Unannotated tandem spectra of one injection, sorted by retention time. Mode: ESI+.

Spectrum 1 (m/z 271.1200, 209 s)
83.0619:4 123.0353:33 129.0053:11 136.9672:26 139.0750:5 153.0724:6 171.1037:18 179.0033:5 195.1127:6 197.0941:100 202.1788:7 208.8682:4 211.0360:5 213.2403:5 215.2202:6 225.1063:20 227.1237:7 235.1820:17 239.1837:7 253.1794:72 254.2181:15 258.1429:5

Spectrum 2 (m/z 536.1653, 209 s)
149.0445:49 167.0550:19 221.0838:11 223.0630:10 225.0422:3 239.0944:6 281.0504:58 299.0610:100 326.9638:2 341.0168:8 344.9757:21 355.0694:3 359.0276:16 415.0355:43 503.1070:3

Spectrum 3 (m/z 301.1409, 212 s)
123.1618:8 135.1049:20 143.1156:7 150.1591:5 169.1183:10 180.9358:9 191.0413:7 202.2189:12 213.2444:39 227.2189:12 228.2238:12 229.0025:5 245.0404:5 255.2652:11 257.1748:50 258.2840:7 273.2121:9 283.0917:100

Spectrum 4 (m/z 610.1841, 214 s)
149.0446:16 167.0552:6 221.0841:25 225.0425:3 239.0947:15 281.0507:12 285.0092:31 299.0612:21 344.9769:4 355.0695:100 373.0793:2 400.9843:10 415.0356:10 418.9944:10 489.0530:2

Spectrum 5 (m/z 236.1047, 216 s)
159.1755:8 177.0161:3 178.1749:5 179.1575:4 190.0172:4 194.0352:7 217.9067:14 219.0212:100

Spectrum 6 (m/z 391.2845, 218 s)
113.1449:51 149.0046:87 167.0107:24 212.9485:2 260.2072:3 261.2442:25 279.1594:100 300.8709:2 307.1639:4 317.1317:3 328.3093:2 328.9962:2 347.1905:2 348.9510:2 355.3423:3 373.1519:12 374.1246:4 383.3631:3

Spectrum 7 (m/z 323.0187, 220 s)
101.0928:7 131.9562:6 137.0939:11 167.1064:3 182.9681:9 201.2136:3 205.1036:8 209.1528:7 225.1023:20 233.1818:5 239.1904:8 245.2823:15 250.9282:3 252.0686:6 263.1661:23 265.1033:7 277.0652:29 304.1862:8 305.0418:100 305.7401:11

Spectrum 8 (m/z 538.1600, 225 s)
149.0445:79 150.0433:13 151.0414:20 167.0551:25 221.0841:11 223.0661:10 239.0943:8 281.0505:51 282.0508:19 283.0474:47 299.0610:80 300.0617:46 301.0582:100 343.0127:7 344.9748:13 345.9744:9 346.9727:30 359.0281:10 361.0256:23 415.0341:11 416.0346:10 417.0334:77

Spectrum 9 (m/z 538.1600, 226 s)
281.0865:8 282.0901:5 283.0758:11 504.2755:3 505.1742:37 520.1270:6 521.1638:100 522.0463:3

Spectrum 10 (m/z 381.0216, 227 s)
125.0444:3 155.1607:5 218.9596:7 231.1592:5 250.1594:2 251.1499:4 261.2382:3 279.2355:3 283.0591:10 301.3024:5 306.3369:3 320.9970:22 336.2424:4 337.1342:4 338.8547:5 341.0461:3 344.7516:4 361.0340:2 363.0144:100 364.1217:34 365.3296:3 371.7175:3

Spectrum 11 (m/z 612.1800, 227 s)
149.0445:24 151.0412:4 167.0551:9 221.0840:32 222.0842:9 223.0799:12 239.0948:17 241.0914:8 281.0507:11 283.0486:11 285.0094:25 286.0075:10 287.0066:20 299.0611:20 300.0624:8 301.0580:18 355.0695:72 356.0696:37 357.0668:100 402.9814:11 417.0346:12 420.9886:9

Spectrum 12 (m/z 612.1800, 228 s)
221.1571:3 281.1344:6 282.2023:3 283.0900:3 355.1058:59 356.0956:32 357.1206:100 371.2381:4 373.2348:6 568.3782:2 579.3013:10 594.6029:6 595.3506:7 603.1274:3

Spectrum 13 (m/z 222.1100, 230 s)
102.9856:7 104.1356:5 152.1308:9 162.0494:10 164.1513:7 165.1178:12 169.0451:9 177.1210:4 178.1157:53 179.0976:13 186.1587:8 187.0446:13 204.0472:100 205.0786:12

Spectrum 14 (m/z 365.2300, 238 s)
123.0434:8 143.0520:7 195.1405:12 211.2211:8 217.1727:8 243.1579:15 247.0977:12 250.2003:9 265.1878:10 295.1366:13 305.2184:33 306.2184:8 307.2622:10 308.2027:10 319.3334:12 320.3585:7 321.3035:23 324.0827:8 333.1873:7 347.0940:100 348.0757:39 349.0192:7

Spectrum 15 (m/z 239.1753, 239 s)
89.0876:29 123.1229:8 124.1074:4 133.0368:92 133.8353:5 140.1462:9 151.1885:13 166.0949:10 167.1055:3 175.1689:6 177.1075:35 178.0599:2 179.1898:3 181.2338:5 182.1921:9 193.1385:9 195.1058:11 203.1945:8 207.2166:3 221.1825:100 222.1257:23 222.9922:2

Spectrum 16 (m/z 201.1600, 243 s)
74.0456:100 82.1189:9 102.0790:15 112.0863:3 113.1546:3 114.0764:2 123.0474:10 129.0837:3 138.1249:76 141.0781:5 145.1387:6 153.1559:4 156.1065:43 159.1429:3 159.9512:30 165.1263:7 168.0854:35 169.0434:4 171.1472:21 178.0745:3 183.0580:39 184.0948:21

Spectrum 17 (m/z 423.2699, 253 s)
181.0979:10 230.9193:8 233.1645:7 251.2478:6 294.2816:7 309.1848:7 325.0480:9 329.3445:10 342.1941:5 348.6760:6 360.1097:6 363.1869:25 364.0790:6 365.3121:12 377.3077:8 379.0876:12 379.9768:7 395.0615:13 405.2435:100 406.3238:15 414.6943:7 415.3060:12

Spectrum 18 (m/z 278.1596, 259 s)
97.1147:9 99.1193:6 101.0257:16 115.0642:13 124.0294:8 125.0514:14 129.0242:17 134.0073:6 143.0327:15 173.1997:7 204.0488:27 215.1293:90 218.1202:21 218.9279:8 222.1653:7 232.2699:10 234.1391:7 235.0730:10 243.1185:36 250.1347:7 260.0659:100 260.9686:34

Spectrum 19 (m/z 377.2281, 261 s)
123.1002:16 197.1430:12 227.1669:15 229.1777:17 251.0568:12 257.1346:18 261.2488:25 264.2332:12 271.2574:12 288.2307:16 303.1089:29 317.1308:20 318.1585:13 319.3085:12 324.3449:16 327.2380:11 331.2618:13 333.3922:20 342.1974:19 359.3114:100 360.3317:44 368.7402:29

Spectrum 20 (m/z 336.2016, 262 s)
97.1158:18 115.1496:34 121.1175:11 123.0321:65 141.0876:24 155.1861:8 169.1424:23 199.1466:8 201.1306:22 215.2192:8 237.2989:7 249.2713:9 251.2150:8 261.2115:18 262.2912:7 276.2568:16 277.1314:11 290.1768:9 291.2212:56 301.2459:47 318.2915:100 319.2432:97

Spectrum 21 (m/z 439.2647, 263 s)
97.1048:13 190.1380:14 249.1463:22 267.1797:32 285.1257:12 299.1465:18 304.1767:13 309.6628:17 321.2040:17 325.2151:18 339.1952:17 352.3865:13 363.2579:14 377.3918:15 378.2951:12 379.2799:71 380.0916:17 381.2239:46 395.1148:12 407.3192:14 421.1902:100 422.3401:30

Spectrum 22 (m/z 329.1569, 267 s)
95.0700:2 122.9827:13 125.0472:2 137.0196:26 138.1087:5 139.1361:3 165.0853:3 181.0623:19 183.0299:25 195.0541:19 197.0516:30 237.1563:4 239.0326:8 252.9732:2 255.0647:100 269.1574:5 297.1293:3 311.2241:8

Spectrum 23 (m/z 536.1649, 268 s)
149.0446:48 167.0550:18 221.0840:10 223.0631:10 225.0424:3 239.0945:6 281.0505:58 299.0610:100 326.9642:3 341.0169:7 344.9758:22 355.0707:3 359.0277:16 415.0356:45 503.1068:3

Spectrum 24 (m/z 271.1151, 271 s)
101.0162:5 113.0439:44 123.0886:16 125.1016:8 136.9757:34 138.1288:13 138.9663:40 153.0231:5 156.1362:6 157.0354:5 171.0208:36 179.0552:4 181.0826:9 183.0789:5 197.0333:100 211.0519:8 213.1302:7 225.0450:35 235.1951:6 239.0818:8 253.1346:54 254.2167:13

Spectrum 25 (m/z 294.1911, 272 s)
123.1158:40 123.8336:45 186.1140:40 206.1270:43 236.2438:34 248.9985:36 267.7701:38 276.1588:100 276.1931:90

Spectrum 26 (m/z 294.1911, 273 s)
97.0996:7 115.1205:21 123.0716:50 131.0491:30 141.1582:12 175.1695:7 188.1819:9 194.0034:8 212.1924:18 220.2666:7 221.0954:11 223.9336:7 225.2717:10 231.2057:30 234.1483:20 236.2115:62 252.2861:9 258.0998:14 260.0161:7 262.1536:22 276.1951:100 277.2421:45

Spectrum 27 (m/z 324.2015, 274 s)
124.0964:9 140.1434:16 249.1844:100 267.1944:18 277.1909:14 306.1746:18 306.1996:20 306.2268:22

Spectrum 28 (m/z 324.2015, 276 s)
98.0041:5 150.0201:6 187.7806:5 192.0807:4 201.0993:4 222.2049:5 236.1181:6 240.2420:4 249.2849:40 251.1945:10 253.0547:4 265.0711:12 267.2438:11 277.2574:5 278.2207:23 283.7897:5 292.3508:9 296.2415:12 306.2217:100 307.1417:20 308.2376:12 316.8191:8

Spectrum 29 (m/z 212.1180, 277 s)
83.1084:3 97.1043:2 108.1150:4 112.0417:3 113.0894:3 116.0777:2 123.0782:2 126.0353:5 127.0912:3 140.0796:4 141.9153:2 148.1673:8 152.1724:10 153.0956:2 156.0712:2 166.1948:6 170.1779:4 176.2120:7 178.1243:3 193.1777:5 194.1948:100 195.1323:12

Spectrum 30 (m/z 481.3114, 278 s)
123.0597:14 136.9591:7 156.9735:45 181.1921:14 215.2183:15 295.1959:9 329.2736:8 335.3321:7 353.3198:18 361.1251:22 365.2909:8 367.3974:13 369.1343:96 387.1427:100 405.2538:90 421.1907:25 422.2777:10 423.3382:29 445.2519:7 463.2709:99 464.2237:14 473.5442:7

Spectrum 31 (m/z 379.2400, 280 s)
199.1137:7 202.9064:6 235.1787:7 239.1580:5 251.1745:5 259.1609:7 265.1339:6 291.2583:7 298.2174:7 319.2129:15 320.1295:6 321.1822:9 334.4012:10 335.1886:17 338.1290:7 343.1779:6 344.4042:7 347.2900:15 351.2761:7 361.1976:100 362.2035:42 363.0796:14

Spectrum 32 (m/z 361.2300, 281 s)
123.0529:13 139.1326:17 153.0702:10 155.0753:20 195.1110:25 197.0432:33 211.1857:33 213.0866:29 229.1033:27 255.0811:27 269.2160:22 287.1297:81 298.2743:9 301.2108:16 303.1717:9 317.2171:14 325.1907:16 326.2248:10 327.1422:10 329.1769:20 343.2441:100 344.2858:33

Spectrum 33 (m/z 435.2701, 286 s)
209.0130:12 243.2590:12 271.1038:22 287.2640:20 301.2180:20 303.1865:23 315.2619:14 321.0427:16 325.0341:23 329.2408:24 345.2857:13 361.1861:38 375.1763:36 377.4047:14 389.1930:12 391.1296:15 399.2499:17 401.2773:14 403.3033:27 407.3538:17 417.2671:100 418.2644:17

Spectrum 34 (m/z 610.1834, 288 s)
149.0445:15 167.0548:5 221.0839:24 225.0417:3 239.0944:16 281.0504:13 285.0089:29 299.0610:22 344.9757:5 355.0693:100 373.0809:2 400.9837:9 415.0356:9 418.9946:7 489.0556:2

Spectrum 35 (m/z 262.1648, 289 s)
94.0377:51 97.0648:66 104.9919:76 104.9999:60 149.0601:100 164.9301:99 170.0401:48 227.2063:52 244.1311:95 244.1689:81 246.0559:52

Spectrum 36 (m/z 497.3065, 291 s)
265.1373:18 267.2137:16 339.0137:18 365.2289:31 369.2681:18 377.2546:34 385.2888:21 403.2274:20 409.2534:23 412.2006:39 421.3076:100 423.3217:39 424.3982:16 434.1796:16 437.1696:62 438.7444:45 439.3845:86 453.1149:26 462.0265:24 479.1876:89 480.0894:54 489.3573:19

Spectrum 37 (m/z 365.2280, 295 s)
95.0853:50 97.0658:41 99.0433:33 109.1010:44 113.0594:35 123.0802:100 127.0758:36 140.1427:73 165.1703:34 206.8040:30 257.2530:26 269.1895:55 277.1807:35 307.1500:77 338.3155:83 347.1843:48

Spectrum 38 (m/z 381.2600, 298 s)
155.1513:6 193.0839:22 209.0598:15 223.1745:16 251.1209:12 267.1405:7 282.0540:7 283.1747:10 293.2520:13 307.1767:28 319.1409:9 321.1278:51 323.2796:17 335.2965:8 336.2496:9 337.2015:19 345.2887:7 346.1696:8 349.2640:8 354.9134:6 363.1779:100 364.2358:19

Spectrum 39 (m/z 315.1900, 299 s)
102.0880:11 123.0389:9 165.2102:6 187.1650:32 195.2091:14 213.1748:17 216.1680:8 227.1663:13 241.1306:22 253.1076:7 255.1331:25 257.1645:17 259.1578:25 269.2379:50 272.2100:6 273.2505:17 278.8558:11 283.2468:8 287.2645:7 297.2486:100 298.2255:29 299.1138:9

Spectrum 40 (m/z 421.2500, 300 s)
96.1095:5 109.0873:7 123.1335:5 154.9820:9 165.1504:8 237.1801:9 255.1248:6 273.1133:5 289.1391:7 301.1481:9 303.2104:5 323.1790:8 348.2549:5 361.1056:26 363.2726:27 377.4636:10 380.2415:6 385.3207:8 386.2698:4 403.3278:100 404.2051:23 415.4254:9

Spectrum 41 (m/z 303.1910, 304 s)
125.0008:8 155.0862:11 163.1526:10 169.0686:14 171.0562:11 185.1366:10 190.0535:8 195.0891:8 197.1275:24 210.2026:8 211.2184:51 213.2059:9 217.0244:7 228.1594:10 235.9604:8 243.2201:7 246.2054:15 257.2640:9 268.1879:12 273.1157:9 285.1812:100 286.1735:42

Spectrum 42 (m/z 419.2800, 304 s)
92.0623:25 105.0698:100 123.0408:8 137.0591:51 139.0727:9 149.0233:9 181.0832:11 195.0986:21 197.0771:19 197.1136:16 213.1100:21 227.1250:11 253.1430:8 255.1196:30 269.1353:13 271.0950:11 271.1514:10 287.1477:10 313.1603:10 345.1285:8 345.1867:18 419.2858:14

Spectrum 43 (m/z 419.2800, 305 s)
105.0788:28 127.0736:18 195.1144:18 197.1024:30 211.1329:33 212.9879:67 255.1577:45 265.1629:27 271.1384:34 275.2056:20 287.1453:27 293.1383:16 304.0602:16 313.2008:20 345.2076:71 359.2297:23 361.2896:15 374.4073:23 383.0874:17 387.2797:20 401.2997:100 402.2573:32

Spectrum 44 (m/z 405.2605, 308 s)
171.1132:6 197.1267:6 213.1324:13 216.1331:8 269.3100:6 285.2015:11 291.2999:7 304.2943:11 306.8889:10 329.1650:10 331.2674:17 342.2609:18 343.2489:6 345.1509:22 346.0506:7 347.2469:18 362.0914:5 373.1498:9 387.1566:100 388.1443:25 395.9904:6 405.2655:19

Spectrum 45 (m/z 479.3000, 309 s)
252.2713:9 269.2465:10 301.1371:11 321.1194:10 331.2998:13 333.2785:10 359.3775:14 381.1373:21 385.3207:21 395.0979:9 403.2444:39 416.1503:12 419.1974:39 420.2940:9 421.2604:49 422.3599:8 441.8087:13 443.3505:14 444.2820:13 461.2751:100 462.3055:46 463.1610:10

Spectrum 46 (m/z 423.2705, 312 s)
193.0323:3 215.1014:12 225.0663:3 294.9547:6 303.2135:3 307.1596:3 313.2211:3 323.1718:5 329.1380:11 335.2154:5 347.1857:100 349.3459:7 353.2745:3 360.0417:5 363.1306:13 364.1303:5 365.2886:43 379.1201:4 391.1501:3 405.2105:36 406.2344:13 414.8167:3

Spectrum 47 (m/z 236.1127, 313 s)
159.0916:100 208.1832:3 218.2307:13 219.0655:12

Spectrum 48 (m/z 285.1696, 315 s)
95.0856:11 109.1011:10 121.1010:12 123.0416:10 123.0801:14 137.0595:17 151.0754:21 151.1478:26 155.0692:15 165.0908:24 169.0853:11 175.1476:13 183.0648:12 197.0796:27 203.1429:9 211.0949:10 211.1686:14 221.1538:19 239.1637:81 249.1475:12 267.1578:22 285.1665:100

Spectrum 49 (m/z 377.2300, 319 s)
92.8788:68 99.0300:70 116.1074:100 123.1152:80 135.1123:75 156.0731:80 238.9567:68 296.8622:98

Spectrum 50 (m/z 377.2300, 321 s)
161.2070:9 170.1186:15 228.1926:9 261.1825:10 262.9986:11 277.1712:11 287.1773:11 301.2266:14 302.0863:18 303.1462:16 315.2483:23 317.0547:41 318.0954:11 331.2010:19 333.1178:15 341.2662:14 342.3763:17 345.2757:9 359.2042:100 360.2486:42 368.7530:13 377.2351:25

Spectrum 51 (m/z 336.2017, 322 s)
95.0972:9 97.1195:12 99.1055:13 111.1006:12 115.0249:10 123.0899:20 125.1425:9 136.0593:28 222.2589:10 242.2411:10 252.2954:8 260.1561:8 269.2293:10 273.1185:16 276.1824:13 277.2021:10 278.1414:12 295.0709:13 301.1523:13 304.3356:11 318.1826:100 319.1152:62

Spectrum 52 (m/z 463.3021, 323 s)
157.1089:4 181.0239:4 199.0785:4 269.0520:4 305.1436:18 327.0434:10 343.1771:8 361.1100:4 369.2785:4 375.2371:5 378.1983:5 387.3682:5 400.1443:6 403.0764:18 405.2361:22 417.2956:4 419.0007:8 427.3187:7 428.2828:9 445.1754:49 446.1347:100 454.4018:4

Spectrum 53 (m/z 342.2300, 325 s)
155.1813:3 228.1992:10 268.2771:3 269.3204:2 277.2166:2 279.1314:4 281.2475:2 282.1193:6 296.2807:2 297.2939:11 298.0955:3 299.2662:3 301.0594:2 306.3438:9 307.2932:5 310.3478:3 314.1905:3 324.2754:100 325.2231:39

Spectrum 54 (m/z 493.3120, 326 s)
174.1030:10 271.1744:14 285.2212:20 353.2176:23 361.2581:10 363.1476:14 365.1794:13 373.2720:14 401.4016:9 404.7805:8 417.3057:16 419.2941:25 433.2354:47 435.2901:73 447.2595:18 449.0019:16 451.3108:9 457.2423:13 459.2226:13 475.2727:100 476.2287:14 477.4346:16

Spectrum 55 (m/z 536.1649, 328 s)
149.0447:51 167.0552:17 221.0841:10 223.0634:10 225.0427:4 239.0946:6 281.0507:61 299.0613:100 326.9648:3 341.0172:6 344.9762:22 359.0282:16 415.0361:46 503.1061:3

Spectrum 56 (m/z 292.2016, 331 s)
113.0972:7 114.1185:3 115.1246:6 131.0792:8 171.1267:5 175.0491:5 201.1117:4 204.1946:5 209.1561:47 216.2725:5 220.1439:5 231.0577:3 232.1080:4 233.1211:4 234.0825:8 246.1787:11 247.2874:4 250.2188:4 261.2350:6 264.2810:4 274.2256:100 275.1406:70

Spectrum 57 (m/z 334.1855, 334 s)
97.1347:24 99.0949:10 101.1137:32 109.0373:25 111.0744:18 113.1470:24 115.0182:26 123.1376:10 127.1288:8 141.1342:14 149.1115:15 155.1942:11 157.1865:8 167.1772:13 169.1393:18 171.1277:32 204.1100:23 241.2050:9 259.1591:8 299.2540:21 316.2681:72 317.2483:100

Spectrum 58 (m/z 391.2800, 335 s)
113.0693:33 148.9518:100 166.9601:17 169.1362:3 233.1458:3 257.0921:4 260.9856:31 279.1059:83 289.1230:4 291.2702:4 292.2053:61 293.1053:4 331.1542:10 332.1171:4 333.2855:11 345.3786:6 346.3126:3 347.2096:9 355.2162:6 373.2095:38 374.2023:28 375.1202:3

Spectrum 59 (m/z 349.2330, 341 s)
97.1146:6 99.1305:6 101.1280:7 113.0588:10 115.1130:8 123.1377:9 125.0842:9 149.1498:8 220.2234:7 248.0239:8 250.3071:7 287.2714:15 289.1676:5 290.2363:10 291.2359:13 292.2866:74 299.2779:5 306.0724:9 315.2775:8 319.1935:6 332.2255:100 333.2275:28

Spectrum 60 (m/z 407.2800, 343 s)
116.0949:42 123.0912:7 169.1358:5 267.2121:7 277.2707:5 292.1852:91 293.1930:11 294.1346:5 304.2016:11 305.1791:26 307.0803:5 320.2802:21 331.2608:14 333.3668:5 334.2432:6 347.0669:23 349.2390:23 360.6756:5 365.1471:7 372.2548:8 389.3709:100 390.3183:18

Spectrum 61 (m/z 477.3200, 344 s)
195.1298:11 255.1270:11 269.1578:10 271.2286:22 311.2047:15 313.3181:10 329.2286:11 345.2236:16 363.4286:10 377.2440:10 383.3746:13 385.2862:16 401.4354:31 403.2343:36 417.2635:21 417.9838:12 419.3315:21 435.6642:11 442.2472:16 445.3736:22 459.1617:98 460.1947:100

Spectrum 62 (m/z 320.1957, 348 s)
98.9972:15 101.1332:4 153.1183:5 156.9944:15 179.0477:6 181.1907:4 185.1018:4 195.1317:27 207.1408:6 219.1928:4 231.1287:4 236.2058:8 237.1428:38 245.9684:20 257.1956:8 261.2849:5 262.2114:9 267.2030:7 275.3031:6 285.1810:16 302.2357:100 303.1559:53

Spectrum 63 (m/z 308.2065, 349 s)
138.1231:5 158.1078:4 162.1148:4 180.0844:6 210.2223:7 231.1388:5 232.1666:7 236.1331:6 242.1510:5 251.2332:5 252.1297:4 259.2314:4 262.1118:9 263.1934:4 264.2491:7 266.2764:11 267.2189:6 272.2366:15 276.3210:8 277.1801:6 290.2143:100 291.1005:27

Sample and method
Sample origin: Homo sapiens
Mass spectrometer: LTQ Orbitrap Velos
Study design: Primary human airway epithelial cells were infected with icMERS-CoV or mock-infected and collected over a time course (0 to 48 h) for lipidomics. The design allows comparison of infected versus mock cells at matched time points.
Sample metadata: time: 36 h; treatment: mock infection; method: lipidomics, positive mode, LTQ Orbitrap Velos, HSS T3 column; material: primary human airway epithelial cells; extract: MPLEx chloroform/methanol, organic phase
Project: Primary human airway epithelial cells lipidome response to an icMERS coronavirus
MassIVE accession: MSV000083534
